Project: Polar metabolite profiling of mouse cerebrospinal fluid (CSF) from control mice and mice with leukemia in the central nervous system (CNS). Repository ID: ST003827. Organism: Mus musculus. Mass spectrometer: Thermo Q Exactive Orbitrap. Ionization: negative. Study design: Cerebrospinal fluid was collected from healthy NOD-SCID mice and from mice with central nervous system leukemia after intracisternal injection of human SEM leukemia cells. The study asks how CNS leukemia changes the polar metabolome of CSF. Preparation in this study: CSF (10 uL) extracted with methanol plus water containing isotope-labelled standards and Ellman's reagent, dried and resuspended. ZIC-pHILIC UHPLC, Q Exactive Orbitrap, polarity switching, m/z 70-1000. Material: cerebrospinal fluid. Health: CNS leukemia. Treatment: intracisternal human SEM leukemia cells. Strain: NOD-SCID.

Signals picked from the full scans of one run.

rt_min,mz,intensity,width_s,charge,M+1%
0.40,105.019,9.3e6,24,-,-
0.48,135.030,9.2e6,6,-,-
0.55,105.019,9.0e6,12,-,-
0.95,105.019,7.2e6,8,-,-
1.08,135.030,7.9e6,33,-,-
1.08,105.019,7.5e6,23,-,-
1.39,94.981,6.7e6,11,-,-
1.44,135.030,7.8e6,16,-,-
1.66,135.030,7.0e6,10,-,-
1.66,105.019,6.9e6,6,-,-
1.66,94.981,6.5e6,18,-,-
1.74,105.019,6.8e6,10,-,-
1.76,298.943,1.1e8,6,1,4
1.78,311.169,2.9e7,13,1,21
1.78,265.148,1.4e7,10,1,13
1.79,297.153,4.0e7,12,1,18
1.79,721.160,1.7e7,13,1,39
1.79,425.995,1.6e7,14,-,-
1.79,374.246,1.5e7,17,1,24
1.79,735.176,1.2e7,13,1,37
1.79,364.986,1.1e7,14,-,-
1.79,689.156,9.6e6,10,1,35
1.81,335.017,1.0e7,13,-,-
1.82,848.009,5.3e7,13,-,-
1.82,152.989,7.1e6,17,-,-
1.84,350.976,5.4e7,13,1,15
1.84,422.997,1.1e9,14,1,19
1.84,379.007,7.9e8,14,1,16
1.84,226.018,3.1e8,14,1,10
1.84,153.997,1.9e8,14,1,7
1.84,847.006,1.3e8,13,-,-
1.84,333.014,7.8e7,13,1,14
1.84,242.013,5.8e7,13,-,-
1.84,306.986,5.1e7,13,-,-
1.84,849.004,3.2e7,13,1,32
1.84,454.969,1.5e7,14,1,22
1.84,332.006,1.2e7,14,-,-
1.84,349.009,1.0e7,12,-,-
1.84,293.176,9.9e6,11,-,-
1.84,347.035,7.8e6,13,1,15
1.87,265.029,1.1e7,14,1,9
1.87,155.993,7.8e6,16,-,-
1.87,423.027,6.5e6,5,-,-
1.90,274.003,7.8e6,8,1,11
1.97,547.963,5.1e7,13,1,26
1.98,135.030,6.8e6,40,-,-
2.00,157.123,3.6e7,10,1,9
2.00,171.139,9.4e6,14,-,-
2.08,143.108,1.7e7,10,-,-
2.11,161.036,1.9e7,8,1,8
2.11,214.018,1.6e7,8,1,9
2.11,258.008,9.0e6,7,1,9
2.11,242.176,7.5e6,5,1,13
2.11,184.020,7.0e6,8,1,9
2.13,346.051,1.6e7,8,1,15
2.16,129.092,1.6e7,8,1,8
2.16,348.103,1.2e7,5,1,16
2.16,207.060,1.1e7,8,1,10
2.16,171.103,7.5e6,8,1,11
2.19,153.023,1.1e7,5,-,-
2.19,115.076,7.7e6,8,-,-
2.24,121.041,1.4e7,8,-,-
2.24,105.019,6.9e6,19,-,-
2.37,237.052,3.8e7,30,-,-
2.37,475.111,1.7e7,28,-,-
2.43,136.060,2.5e7,32,-,-
2.45,121.041,2.4e7,13,-,-
2.48,147.057,1.1e7,14,-,-
2.51,135.056,3.3e8,32,-,-
2.51,165.067,3.5e7,32,1,9
2.51,149.036,1.8e7,29,1,8
2.51,107.062,8.7e6,26,-,-
2.51,105.019,6.7e6,10,-,-
2.53,172.991,6.6e6,10,-,-
2.64,461.042,1.8e7,26,-,-
2.75,83.014,9.7e6,11,1,5
2.75,94.981,7.3e6,37,-,-
2.85,446.972,7.2e7,55,-,-
2.88,148.994,1.0e8,84,-,-
2.88,170.001,7.6e6,14,-,-
2.91,178.992,2.0e8,81,1,7
2.91,193.008,6.4e7,89,-,-
2.91,122.007,1.5e7,81,-,-
2.91,117.002,1.1e7,5,-,-
2.91,105.019,7.0e6,6,-,-
2.93,150.002,2.0e7,83,1,8
2.95,222.982,6.7e7,63,-,-
2.95,447.975,1.3e7,53,-,-
2.96,150.989,6.4e7,14,1,5
2.96,105.002,2.9e7,11,1,3
2.96,74.991,1.3e7,11,-,-
2.99,120.999,3.2e7,81,-,-
2.99,100.040,9.4e6,11,-,-
2.99,164.989,8.8e6,84,-,-
2.99,105.019,7.0e6,10,-,-
2.99,147.020,6.4e6,83,-,-
3.01,121.029,7.7e6,6,-,-
3.04,121.041,7.3e6,18,-,-
3.09,227.020,1.1e7,14,-,-
3.17,121.030,1.6e7,16,1,7
